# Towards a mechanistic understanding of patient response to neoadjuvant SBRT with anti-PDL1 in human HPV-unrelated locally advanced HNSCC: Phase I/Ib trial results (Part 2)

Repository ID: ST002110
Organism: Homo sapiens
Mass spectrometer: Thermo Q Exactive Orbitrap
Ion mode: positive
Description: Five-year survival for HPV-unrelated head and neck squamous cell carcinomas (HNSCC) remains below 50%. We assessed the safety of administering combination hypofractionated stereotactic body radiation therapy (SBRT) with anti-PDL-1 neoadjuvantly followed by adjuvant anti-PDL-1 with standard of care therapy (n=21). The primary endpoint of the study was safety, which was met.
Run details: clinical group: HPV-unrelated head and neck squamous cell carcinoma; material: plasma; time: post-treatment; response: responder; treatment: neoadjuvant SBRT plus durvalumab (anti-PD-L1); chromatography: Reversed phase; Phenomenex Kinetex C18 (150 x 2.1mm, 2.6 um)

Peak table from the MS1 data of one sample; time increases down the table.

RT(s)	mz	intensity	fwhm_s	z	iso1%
158	98.919	1.8e3	2	-	-
158	221.994	1.7e3	11	-	-
158	182.154	1.4e3	4	-	-
158	84.057	1.4e4	2	-	-
158	518.323	1.3e4	6	1	39
158	123.971	1.2e4	31	-	-
158	96.922	5.4e3	14	-	-
158	816.587	3.9e3	10	-	-
158	795.067	3.5e3	17	-	-
158	820.581	3.0e3	16	-	-
158	773.653	2.8e3	18	-	-
158	248.056	2.7e3	8	-	-
158	91.006	2.7e3	17	-	-
158	784.076	2.6e3	21	-	-
158	818.565	2.2e3	3	-	-
158	226.216	1.9e3	12	-	-
158	526.376	1.7e3	6	-	-
158	743.574	1.6e3	4	-	-
159	374.303	2.4e3	4	-	-
159	106.001	1.8e3	3	-	-
159	407.747	1.7e3	4	2	78
159	864.514	1.7e3	10	-	-
159	324.326	2.8e4	4	1	22
159	352.321	7.8e3	3	-	-
159	130.086	2.2e3	18	-	-
160	81.045	5.8e4	2	-	-
160	140.082	4.1e4	3	-	-
160	179.093	1.1e4	7	-	-
160	163.098	1.0e4	3	-	-
160	172.956	1.4e3	4	-	-
160	112.021	2.9e3	4	-	-
161	341.266	6.0e3	3	-	-
161	366.373	2.1e3	7	-	-
161	834.652	1.9e3	9	-	-
161	214.180	1.8e3	5	-	-
161	248.170	1.5e3	4	-	-
161	84.064	8.8e4	7	-	-
161	544.339	2.7e4	4	1	31
161	84.057	1.5e4	6	-	-
161	566.321	6.2e3	4	-	-
161	297.240	3.1e3	4	-	-
161	483.408	2.9e3	9	-	-
161	791.576	2.1e3	21	-	-
161	753.051	2.0e3	5	-	-
161	183.020	1.4e3	7	-	-
162	216.981	7.3e3	33	-	-
162	179.933	2.9e3	5	-	-
162	677.549	2.4e3	6	-	-
162	793.591	2.4e3	5	-	-
162	516.305	1.8e3	3	-	-
162	196.865	1.5e3	4	-	-
162	568.339	3.1e4	4	1	30
162	526.431	1.0e4	5	-	-
162	590.321	6.5e3	5	1	40
162	208.015	4.1e3	34	-	-
162	798.538	3.5e3	5	-	-
162	862.509	3.2e3	6	-	-
162	531.386	3.2e3	3	-	-
162	824.555	3.0e3	3	-	-
162	818.603	2.0e3	13	-	-
162	754.592	1.8e3	14	-	-
162	785.082	1.7e3	8	-	-
163	355.281	1.5e4	7	1	27
163	438.378	1.2e4	9	1	25
163	482.404	1.2e4	9	-	-
163	443.334	8.8e3	9	-	-
163	207.017	8.6e3	43	-	-
163	377.326	5.6e3	9	-	-
163	815.691	5.3e3	7	-	-
163	487.360	5.1e3	6	1	29
163	395.356	4.4e3	6	-	-
163	773.588	4.1e3	5	-	-
163	300.289	3.6e3	3	-	-
163	822.634	3.3e3	5	-	-
163	311.255	3.0e3	10	-	-
163	797.528	2.6e3	14	-	-
163	184.069	2.5e3	30	-	-
163	771.606	2.3e3	9	-	-
163	608.742	2.1e3	4	-	-
163	742.536	2.0e3	5	-	-
163	258.980	1.7e3	5	-	-
163	198.017	1.7e3	5	-	-
163	429.269	1.7e3	3	-	-
163	495.327	1.7e3	3	-	-
163	818.566	1.6e3	5	-	-
163	139.988	4.9e4	80	-	-
163	399.308	1.3e4	6	-	-
163	186.981	9.8e3	82	-	-
163	174.957	9.3e3	24	-	-
163	219.976	3.0e3	20	-	-
163	497.343	2.9e3	6	-	-
163	421.351	2.8e3	5	-	-
163	224.988	2.7e3	16	-	-
163	754.060	2.2e3	9	-	-
163	151.097	1.7e3	4	-	-
163	216.986	1.6e3	4	-	-
163	133.032	1.4e3	8	-	-
163	90.091	1.4e3	9	-	-
164	113.017	4.9e3	19	-	-
164	760.641	4.7e3	14	-	-
164	429.372	1.8e3	11	-	-
164	407.748	1.6e3	4	-	-
164	821.528	1.5e3	3	-	-
164	188.978	1.5e3	3	-	-
164	550.628	1.5e3	4	-	-
164	394.352	1.4e4	9	-	-
164	350.326	9.2e3	9	1	25
164	122.924	7.9e3	3	-	-
164	333.300	4.9e3	6	-	-
164	792.587	4.0e3	23	-	-
164	178.991	3.3e3	19	-	-
164	747.607	2.6e3	5	-	-
164	98.919	2.1e3	4	-	-
164	798.597	1.8e3	5	-	-
164	289.273	1.7e3	4	-	-
164	167.999	1.6e3	6	-	-
164	333.334	1.6e3	8	-	-
164	285.334	1.4e3	5	-	-
165	132.531	1.8e4	43	-	-
165	570.457	6.5e3	6	1	32
165	614.483	4.0e3	8	-	-
165	400.311	3.5e3	5	-	-
165	727.569	2.3e3	8	-	-
165	801.682	1.8e3	6	-	-
165	774.542	1.7e3	4	-	-
165	195.994	1.6e3	4	-	-
165	745.623	1.5e3	7	-	-
165	476.275	3.2e3	3	-	-
165	85.067	2.2e3	15	-	-
165	724.544	1.9e3	4	-	-
166	454.292	1.3e4	9	1	28
166	490.290	2.5e3	12	-	-
166	527.434	2.4e3	7	-	-
166	84.066	2.1e3	4	-	-
166	84.057	1.3e4	3	-	-
167	468.308	1.4e4	6	1	26
167	209.013	4.4e3	45	-	-
167	121.023	2.3e3	19	-	-
168	337.167	1.0e4	3	-	-
168	794.060	2.5e3	9	-	-
168	81.045	6.2e4	3	-	-
168	140.082	3.9e4	2	-	-
168	105.953	3.3e4	6	-	-
168	104.107	1.4e4	2	-	-
168	163.133	9.6e3	77	-	-
168	179.093	9.6e3	3	-	-
168	71.060	7.0e3	4	-	-
168	210.128	6.8e3	36	-	-
168	79.990	5.3e3	4	-	-
168	339.163	5.0e3	2	-	-
168	127.086	1.8e3	6	-	-
168	226.035	1.8e3	4	-	-
168	151.097	1.5e3	2	-	-
168	215.126	1.4e3	4	-	-
169	84.064	1.1e5	21	-	-
169	111.020	6.6e4	80	1	4
169	504.342	1.9e3	11	-	-
169	100.039	4.0e3	5	-	-
169	120.055	3.6e3	2	-	-
169	152.082	3.4e3	4	-	-
169	152.047	2.7e3	14	-	-
169	86.060	1.4e3	10	-	-
170	269.226	9.6e4	2	1	22
170	480.308	3.0e4	7	1	28
170	223.988	2.3e4	38	-	-
170	482.360	7.4e3	12	1	33
170	132.035	5.3e3	14	-	-
170	790.621	2.7e3	34	-	-
170	798.596	2.0e3	9	-	-
170	822.633	1.7e3	8	-	-
170	550.628	1.6e3	4	-	-
170	795.608	7.7e3	7	-	-
170	700.572	7.1e3	5	-	-
170	752.557	6.6e3	7	1	63
170	744.589	6.6e3	26	1	59
170	799.668	6.3e3	32	-	-
170	838.628	3.0e3	5	-	-
170	624.280	2.5e3	4	-	-
171	760.584	2.3e5	26	-	-
171	544.339	2.1e5	4	1	32
171	703.574	1.2e5	18	1	45
171	520.339	1.0e5	5	1	31
171	787.603	9.4e4	26	-	-
171	566.321	4.2e4	5	1	34
171	701.558	3.5e4	18	1	46
171	813.683	3.3e4	13	1	52
171	762.591	3.0e4	19	1	22
171	542.321	2.1e4	4	1	33
171	768.589	1.6e4	19	-	-
171	734.568	1.4e4	18	1	40
171	184.073	1.3e4	12	-	-
171	502.290	9.3e3	6	-	-
171	156.991	6.9e3	14	-	-
171	770.603	6.3e3	8	-	-
171	788.671	5.1e3	8	-	-
171	866.539	4.3e3	18	1	47
171	746.604	4.0e3	13	-	-
171	727.567	3.7e3	6	-	-
171	582.295	3.4e3	5	-	-
171	125.000	3.2e3	10	-	-
171	722.552	3.0e3	4	-	-
171	820.525	2.8e3	10	-	-
171	839.513	2.8e3	5	-	-
171	182.018	2.0e3	20	-	-
171	802.536	1.8e3	4	-	-
171	198.017	1.8e3	11	-	-
171	553.389	1.8e3	4	-	-
171	772.075	1.6e3	4	-	-
171	508.376	6.3e3	11	1	47
171	531.407	2.2e3	6	-	-
171	801.680	1.8e3	3	-	-
171	299.110	1.4e3	4	-	-
172	256.263	4.9e4	3	-	-
172	112.018	3.1e4	55	-	-
172	104.107	2.4e4	2	-	-
172	785.651	1.8e4	20	-	-
172	90.507	5.8e3	5	-	-
172	706.537	5.2e3	6	-	-
172	818.603	2.8e3	4	-	-
172	512.334	2.8e3	6	-	-
172	133.033	2.5e3	4	-	-
172	785.084	2.5e3	5	-	-
172	772.619	2.4e3	4	-	-
172	818.566	2.0e3	3	-	-
172	400.764	1.8e3	4	-	-
172	227.015	1.6e3	7	-	-
172	775.605	1.5e3	4	-	-
173	215.983	1.5e4	39	-	-
173	185.983	8.8e3	45	-	-
173	730.593	5.7e3	6	-	-
173	809.650	4.7e3	11	-	-
173	829.555	3.0e3	10	-	-
173	140.996	2.6e3	7	-	-
173	182.022	2.5e3	15	-	-
173	771.573	2.5e3	19	-	-
173	807.068	2.3e3	11	-	-
173	690.562	2.2e3	10	-	-
173	797.082	2.2e3	4	-	-
173	98.096	1.4e3	4	-	-
173	217.979	7.7e3	18	-	-
173	140.986	6.0e3	50	-	-
173	176.143	3.6e3	7	-	-
173	794.060	3.2e3	15	-	-
173	343.286	3.1e3	28	-	-
173	112.520	2.8e3	11	-	-
173	742.062	1.7e3	3	-	-
173	736.575	1.5e3	5	-	-
174	185.989	1.8e3	6	-	-
174	282.279	6.7e4	2	1	20
174	135.117	1.6e3	6	-	-
174	98.919	1.4e3	3	-	-
175	460.279	2.4e3	6	-	-
175	723.540	6.0e3	17	-	-
175	103.050	4.0e3	29	-	-
175	119.090	2.7e3	12	-	-
175	858.596	2.5e3	18	-	-
175	98.961	2.2e3	13	-	-
175	809.083	2.2e3	12	-	-
175	172.103	1.6e3	3	-	-
176	494.323	2.5e4	8	-	-
176	268.263	9.2e3	3	-	-
176	438.297	6.8e3	8	-	-
176	747.573	2.4e3	16	-	-
176	139.050	1.8e3	6	-	-
176	144.138	1.5e3	8	-	-
177	742.063	2.1e3	3	-	-
177	104.107	2.5e4	2	-	-
177	732.553	2.1e4	18	1	54
177	830.567	1.1e4	18	-	-
177	79.990	9.8e3	2	-	-
177	495.327	8.5e3	6	-	-
177	516.306	7.9e3	7	1	28
177	139.915	7.4e3	4	-	-
177	111.522	6.5e3	5	-	-
177	796.619	6.4e3	3	-	-
177	107.967	6.2e3	2	-	-
177	122.924	5.0e3	4	-	-
177	107.070	3.4e3	27	-	-
177	148.112	3.3e3	4	-	-
177	212.201	3.0e3	7	-	-
177	731.541	2.9e3	18	-	-
177	707.541	2.2e3	14	-	-
177	754.565	2.2e3	5	-	-
177	825.560	2.1e3	5	-	-
177	178.949	2.0e3	8	-	-
177	125.107	2.0e3	13	-	-
177	155.154	1.8e3	5	-	-
177	137.107	1.6e3	5	-	-
177	115.095	1.5e3	7	-	-
177	240.232	1.5e3	4	-	-
177	130.533	1.4e3	4	-	-
178	354.336	8.0e3	3	-	-
178	796.583	7.1e3	27	-	-
178	308.294	4.4e3	2	-	-
178	540.447	3.7e3	6	-	-
178	706.587	3.6e3	5	-	-
178	464.313	2.8e3	6	-	-
178	819.572	2.0e3	8	-	-
178	285.334	1.6e3	4	-	-
178	81.045	8.1e4	2	-	-
178	113.071	5.8e4	3	-	-
178	99.055	2.6e4	3	-	-
178	226.180	1.1e4	3	-	-
178	71.060	1.1e4	3	-	-
178	570.355	6.3e3	7	-	-
178	592.336	2.7e3	4	-	-
178	125.084	2.6e3	23	-	-
178	767.069	2.0e3	4	-	-
178	550.628	1.9e3	4	-	-
178	818.566	1.8e3	5	-	-
178	752.522	1.8e3	4	-	-
178	364.357	1.7e3	17	-	-
178	123.055	1.7e3	6	-	-
179	140.082	4.8e4	3	-	-
179	98.071	1.4e4	2	-	-
179	93.057	2.2e3	10	-	-
179	770.061	2.1e3	4	-	-
179	521.419	6.0e3	3	-	-
179	408.368	4.9e3	7	-	-
179	452.394	4.8e3	6	-	-
179	561.412	2.8e3	3	-	-
179	834.653	2.4e3	12	-	-
179	801.681	2.3e3	6	-	-
179	172.170	1.7e3	5	-	-
179	272.222	1.6e3	3	-	-
179	350.117	1.4e3	4	-	-
179	216.986	1.4e3	4	-	-
180	179.093	2.4e4	4	-	-
180	122.071	1.5e4	6	-	-
180	161.082	9.9e3	6	-	-
180	137.082	6.5e3	3	-	-
180	152.082	4.6e3	6	-	-
180	584.472	2.3e3	4	-	-
180	121.023	2.1e3	7	-	-
180	841.528	2.0e3	4	-	-
180	366.337	5.3e3	3	-	-
180	369.297	3.5e3	9	-	-
180	85.067	2.1e3	14	-	-
180	172.103	1.7e3	13	-	-
181	102.066	2.7e4	72	-	-
181	130.086	3.2e3	7	-	-
181	79.021	2.8e3	20	-	-
181	132.102	2.2e3	6	-	-
181	333.334	1.9e3	8	-	-
181	120.025	6.1e3	6	-	-
181	227.010	2.9e3	16	-	-
181	89.115	1.9e3	4	-	-
182	228.196	1.4e4	16	1	15
182	244.190	8.0e3	4	-	-
182	198.185	3.1e3	8	-	-
182	179.933	3.0e3	16	-	-
182	196.865	1.7e3	5	-	-
182	178.949	1.6e3	6	-	-
182	482.405	1.4e3	4	-	-
182	252.196	1.4e3	2	-	-
182	80.948	8.8e4	11	-	-
182	469.388	1.1e4	3	-	-
182	102.068	5.1e3	14	-	-
182	299.258	2.1e3	2	-	-
182	112.519	1.8e3	3	-	-
183	81.045	8.3e4	2	-	-
183	99.055	2.6e4	3	-	-
183	98.071	1.5e4	2	-	-
183	71.060	1.1e4	3	-	-
183	110.071	9.4e3	2	-	-
183	152.082	7.7e3	3	-	-
183	149.082	7.4e3	7	-	-
183	120.056	5.7e3	4	-	-
183	148.087	3.9e3	6	-	-
183	468.420	3.7e3	6	-	-
183	98.079	1.9e3	8	-	-
183	162.907	1.8e3	10	-	-
183	140.082	4.3e4	2	-	-
183	179.093	1.9e4	2	-	-
183	134.071	3.6e3	6	-	-
183	143.981	3.1e3	34	-	-
183	112.021	2.6e3	16	-	-
184	132.056	4.9e3	20	-	-
184	133.063	2.2e3	14	-	-
184	334.310	4.2e4	2	1	21
184	496.420	4.6e3	3	-	-
184	203.933	2.4e3	19	-	-
184	829.553	2.3e3	3	-	-
184	568.338	2.0e3	7	-	-
184	834.654	1.8e3	3	-	-
184	131.962	1.6e3	4	-	-
184	178.159	1.4e3	5	-	-
185	524.370	1.6e5	8	1	28
185	546.353	5.2e4	6	1	28
185	181.014	1.9e4	80	1	10
185	756.553	1.3e4	18	1	56
185	236.998	1.2e4	10	-	-
185	769.593	7.4e3	21	-	-
185	730.537	7.4e3	5	-	-
185	768.552	6.1e3	10	-	-
185	831.570	5.8e3	17	-	-
185	754.535	5.1e3	21	1	69
185	604.311	4.0e3	5	-	-
185	792.552	4.0e3	7	-	-
185	778.535	3.5e3	6	1	71
